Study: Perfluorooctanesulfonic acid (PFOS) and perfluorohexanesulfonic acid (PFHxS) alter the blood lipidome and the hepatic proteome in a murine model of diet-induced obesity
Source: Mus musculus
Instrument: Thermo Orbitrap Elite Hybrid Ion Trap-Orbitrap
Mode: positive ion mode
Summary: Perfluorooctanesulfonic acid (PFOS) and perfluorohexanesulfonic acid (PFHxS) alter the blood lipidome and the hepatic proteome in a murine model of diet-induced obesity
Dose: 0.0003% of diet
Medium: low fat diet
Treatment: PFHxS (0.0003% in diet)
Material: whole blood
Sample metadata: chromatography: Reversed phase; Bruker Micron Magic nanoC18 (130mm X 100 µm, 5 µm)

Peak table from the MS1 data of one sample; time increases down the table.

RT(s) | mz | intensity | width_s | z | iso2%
3151 | 488.298 | 2.4e3 | 17 | - | -
3151 | 437.235 | 1.4e3 | 47 | - | -
3155 | 577.518 | 7.2e3 | 70 | 1 | -
3155 | 412.778 | 5.5e3 | 16 | 2 | -
3155 | 369.140 | 4.7e3 | 29 | - | -
3155 | 365.145 | 4.3e3 | 37 | - | -
3155 | 353.040 | 3.2e3 | 20 | - | -
3155 | 360.323 | 3.2e3 | 49 | - | -
3155 | 351.184 | 2.9e3 | 16 | - | -
3155 | 548.117 | 2.5e3 | 17 | - | -
3155 | 547.116 | 2.5e3 | 17 | - | -
3155 | 419.255 | 1.8e3 | 20 | - | -
3155 | 530.359 | 1.7e3 | 13 | - | -
3155 | 436.089 | 1.7e3 | 20 | - | -
3155 | 845.537 | 1.6e3 | 9 | - | -
3155 | 397.172 | 1.4e3 | 32 | - | -
3157 | 464.314 | 7.8e3 | 49 | 1 | -
3157 | 351.130 | 7.6e3 | 29 | - | -
3157 | 390.075 | 5.5e3 | 20 | 2 | -
3157 | 392.157 | 5.2e3 | 37 | - | -
3157 | 532.375 | 3.7e3 | 24 | - | -
3157 | 411.027 | 3.4e3 | 17 | - | -
3157 | 391.065 | 3.3e3 | 13 | - | -
3157 | 473.099 | 3.3e3 | 17 | - | -
3157 | 464.350 | 3.2e3 | 24 | - | -
3157 | 433.047 | 3.1e3 | 32 | - | -
3157 | 379.161 | 2.7e3 | 37 | - | -
3157 | 450.297 | 2.6e3 | 28 | - | -
3157 | 393.195 | 2.5e3 | 23 | - | -
3157 | 459.218 | 2.4e3 | 20 | - | -
3157 | 485.046 | 2.4e3 | 13 | - | -
3157 | 474.098 | 2.3e3 | 17 | - | -
3157 | 410.167 | 2.3e3 | 37 | - | -
3157 | 383.156 | 2.2e3 | 30 | - | -
3157 | 359.070 | 2.0e3 | 47 | - | -
3157 | 397.262 | 2.0e3 | 13 | - | -
3157 | 369.195 | 1.8e3 | 13 | - | -
3157 | 792.564 | 1.8e3 | 80 | - | -
3157 | 649.112 | 1.7e3 | 9 | - | -
3157 | 406.172 | 1.6e3 | 37 | - | -
3157 | 393.209 | 1.5e3 | 52 | - | -
3157 | 547.490 | 1.2e3 | 29 | - | -
3157 | 401.167 | 1.2e3 | 9 | - | -
3157 | 457.233 | 1.0e3 | 12 | - | -
3158 | 533.099 | 1.9e3 | 17 | - | -
3158 | 371.264 | 1.4e3 | 32 | - | -
3158 | 490.329 | 1.4e3 | 36 | - | -
3158 | 376.395 | 1.2e3 | 57 | - | -
3158 | 404.961 | 1.1e3 | 59 | - | -
3161 | 359.239 | 1.3e3 | 54 | - | -
3161 | 914.143 | 1.2e3 | 60 | - | -
3165 | 449.149 | 6.6e3 | 22 | - | -
3165 | 357.146 | 6.4e3 | 69 | - | -
3165 | 597.059 | 5.0e3 | 42 | - | -
3165 | 913.526 | 4.0e3 | 54 | - | -
3165 | 439.341 | 2.3e3 | 79 | - | -
3165 | 616.175 | 1.4e3 | 34 | - | -
3165 | 908.237 | 1.3e3 | 70 | - | -
3169 | 436.890 | 8.7e3 | 25 | - | -
3169 | 544.339 | 5.3e3 | 48 | 1 | -
3169 | 526.328 | 3.6e3 | 34 | - | -
3169 | 601.087 | 3.6e3 | 25 | - | -
3169 | 465.250 | 3.2e3 | 28 | - | -
3169 | 554.853 | 2.4e3 | 38 | - | -
3169 | 532.735 | 2.2e3 | 28 | - | -
3169 | 397.107 | 2.0e3 | 24 | - | -
3169 | 465.083 | 1.8e3 | 35 | - | -
3169 | 493.112 | 1.7e3 | 21 | - | -
3169 | 478.000 | 1.6e3 | 31 | - | -
3169 | 382.044 | 1.2e3 | 24 | - | -
3169 | 480.185 | 1.2e3 | 61 | - | -
3169 | 732.590 | 1.2e3 | 46 | - | -
3172 | 459.906 | 7.1e3 | 34 | - | -
3172 | 911.143 | 4.5e3 | 60 | 1 | 52
3172 | 424.897 | 2.4e3 | 44 | - | -
3172 | 454.901 | 1.7e3 | 41 | - | -
3172 | 624.198 | 1.5e3 | 44 | - | -
3172 | 487.105 | 1.4e3 | 24 | - | -
3172 | 712.563 | 1.0e3 | 28 | - | -
3175 | 603.533 | 5.4e3 | 171 | 1 | -
3175 | 606.552 | 2.9e3 | 124 | - | -
3175 | 530.137 | 2.6e3 | 36 | - | -
3175 | 477.917 | 2.2e3 | 47 | - | -
3175 | 796.546 | 1.5e3 | 91 | - | -
3175 | 690.396 | 1.3e3 | 50 | - | -
3175 | 728.373 | 1.3e3 | 41 | - | -
3175 | 741.525 | 1.2e3 | 17 | - | -
3175 | 812.506 | 1.1e3 | 15 | - | -
3175 | 716.485 | 1.1e3 | 35 | - | -
3178 | 912.522 | 7.9e3 | 48 | - | -
3178 | 387.193 | 7.8e3 | 34 | 1 | -
3178 | 650.437 | 5.5e3 | 99 | - | -
3178 | 625.085 | 5.1e3 | 30 | - | -
3178 | 546.487 | 2.6e3 | 79 | - | -
3178 | 481.262 | 2.0e3 | 49 | - | -
3178 | 483.248 | 1.8e3 | 80 | - | -
3178 | 773.551 | 1.8e3 | 113 | - | -
3178 | 599.252 | 1.8e3 | 40 | - | -
3178 | 591.533 | 1.5e3 | 95 | - | -
3178 | 601.518 | 1.5e3 | 108 | - | -
3179 | 622.370 | 3.1e3 | 93 | - | -
3179 | 594.375 | 2.0e3 | 99 | - | -
3179 | 938.538 | 1.8e3 | 49 | 1 | -
3179 | 834.583 | 1.5e3 | 62 | - | -
3179 | 780.516 | 1.2e3 | 30 | - | -
3179 | 799.566 | 1.1e3 | 13 | - | -
3182 | 357.072 | 8.2e3 | 25 | - | -
3182 | 605.549 | 6.4e3 | 140 | - | -
3182 | 817.576 | 1.8e3 | 124 | - | -
3182 | 664.417 | 1.8e3 | 113 | - | -
3182 | 678.397 | 1.8e3 | 42 | - | -
3182 | 692.412 | 1.7e3 | 61 | - | -
3182 | 603.104 | 1.5e3 | 26 | - | -
3182 | 504.306 | 1.4e3 | 44 | - | -
3182 | 676.453 | 1.3e3 | 44 | - | -
3182 | 872.563 | 1.3e3 | 82 | - | -
3182 | 576.506 | 1.3e3 | 10 | - | -
3182 | 755.620 | 1.2e3 | 59 | - | -
3182 | 914.529 | 1.1e3 | 24 | - | -
3182 | 653.549 | 1.0e3 | 19 | - | -
3185 | 542.321 | 7.5e3 | 48 | 1 | -
3185 | 690.469 | 4.7e3 | 79 | - | -
3185 | 632.391 | 3.5e3 | 70 | 1 | -
3185 | 727.369 | 3.1e3 | 50 | - | -
3185 | 629.549 | 2.7e3 | 83 | 1 | -
3185 | 714.469 | 2.4e3 | 95 | - | -
3185 | 672.278 | 2.3e3 | 34 | - | -
3185 | 828.535 | 1.6e3 | 116 | - | -
3185 | 907.257 | 1.6e3 | 65 | - | -
3185 | 620.391 | 1.4e3 | 48 | - | -
3185 | 652.417 | 1.3e3 | 55 | - | -
3185 | 608.391 | 1.3e3 | 102 | - | -
3185 | 892.590 | 1.2e3 | 73 | - | -
3185 | 634.370 | 1.2e3 | 44 | - | -
3185 | 656.392 | 1.1e3 | 28 | - | -
3185 | 670.407 | 9.4e2 | 39 | - | -
3187 | 570.546 | 5.3e3 | 86 | 1 | -
3187 | 784.571 | 4.8e3 | 58 | - | -
3187 | 652.381 | 4.0e3 | 61 | - | -
3187 | 680.413 | 1.8e3 | 67 | - | -
3187 | 580.360 | 1.7e3 | 68 | - | -
3187 | 677.297 | 1.7e3 | 49 | - | -
3187 | 722.423 | 1.6e3 | 59 | - | -
3187 | 767.464 | 1.6e3 | 51 | - | -
3187 | 764.522 | 1.4e3 | 24 | - | -
3187 | 738.647 | 1.3e3 | 69 | - | -
3187 | 809.674 | 1.3e3 | 34 | - | -
3187 | 814.522 | 1.3e3 | 74 | - | -
3187 | 623.374 | 1.3e3 | 61 | - | -
3187 | 631.565 | 1.3e3 | 99 | - | -
3187 | 708.408 | 1.3e3 | 74 | - | -
3187 | 655.564 | 1.2e3 | 58 | - | -
3187 | 764.435 | 1.1e3 | 37 | - | -
3191 | 655.315 | 4.6e3 | 55 | 1 | -
3191 | 832.567 | 4.0e3 | 98 | - | -
3191 | 685.202 | 3.1e3 | 67 | 1 | -
3191 | 618.375 | 2.6e3 | 90 | - | -
3191 | 608.355 | 2.1e3 | 106 | - | -
3191 | 651.441 | 1.9e3 | 113 | - | -
3191 | 648.386 | 1.8e3 | 50 | - | -
3191 | 528.344 | 1.5e3 | 48 | - | -
3191 | 543.117 | 1.4e3 | 47 | - | -
3191 | 796.583 | 1.2e3 | 31 | - | -
3191 | 408.909 | 1.2e3 | 25 | - | -
3191 | 725.555 | 1.2e3 | 31 | - | -
3191 | 712.454 | 1.1e3 | 37 | - | -
3191 | 549.487 | 1.1e3 | 34 | - | -
3191 | 984.275 | 9.9e2 | 27 | - | -
3195 | 666.396 | 4.0e3 | 64 | 1 | -
3195 | 856.567 | 2.7e3 | 103 | - | -
3195 | 658.406 | 1.9e3 | 36 | - | -
3195 | 636.387 | 1.7e3 | 115 | - | -
3195 | 624.387 | 1.7e3 | 48 | - | -
3195 | 674.438 | 1.6e3 | 51 | - | -
3195 | 748.439 | 1.5e3 | 58 | - | -
3195 | 762.455 | 1.4e3 | 34 | - | -
3195 | 740.486 | 1.3e3 | 25 | - | -
3195 | 832.533 | 1.2e3 | 43 | - | -
3195 | 708.169 | 1.1e3 | 19 | - | -
3195 | 623.317 | 1.1e3 | 39 | - | -
3195 | 730.538 | 1.1e3 | 29 | - | -
3195 | 483.076 | 9.6e2 | 25 | - | -
3196 | 575.502 | 2.3e3 | 87 | - | -
3196 | 706.429 | 2.0e3 | 48 | - | -
3196 | 691.472 | 2.0e3 | 89 | - | -
3196 | 848.563 | 1.7e3 | 58 | - | -
3196 | 792.245 | 1.6e3 | 59 | - | -
3196 | 860.600 | 1.5e3 | 78 | 1 | -
3196 | 874.579 | 1.5e3 | 68 | - | -
3196 | 789.545 | 1.4e3 | 119 | - | -
3196 | 653.384 | 1.4e3 | 55 | - | -
3196 | 592.361 | 1.4e3 | 51 | - | -
3196 | 908.257 | 1.3e3 | 30 | - | -
3196 | 886.543 | 9.8e2 | 41 | - | -
3199 | 596.356 | 1.7e3 | 55 | - | -
3199 | 831.554 | 1.5e3 | 115 | - | -
3199 | 493.113 | 1.5e3 | 17 | - | -
3199 | 611.375 | 1.4e3 | 50 | - | -
3199 | 668.414 | 1.4e3 | 47 | - | -
3199 | 591.359 | 1.0e3 | 36 | - | -
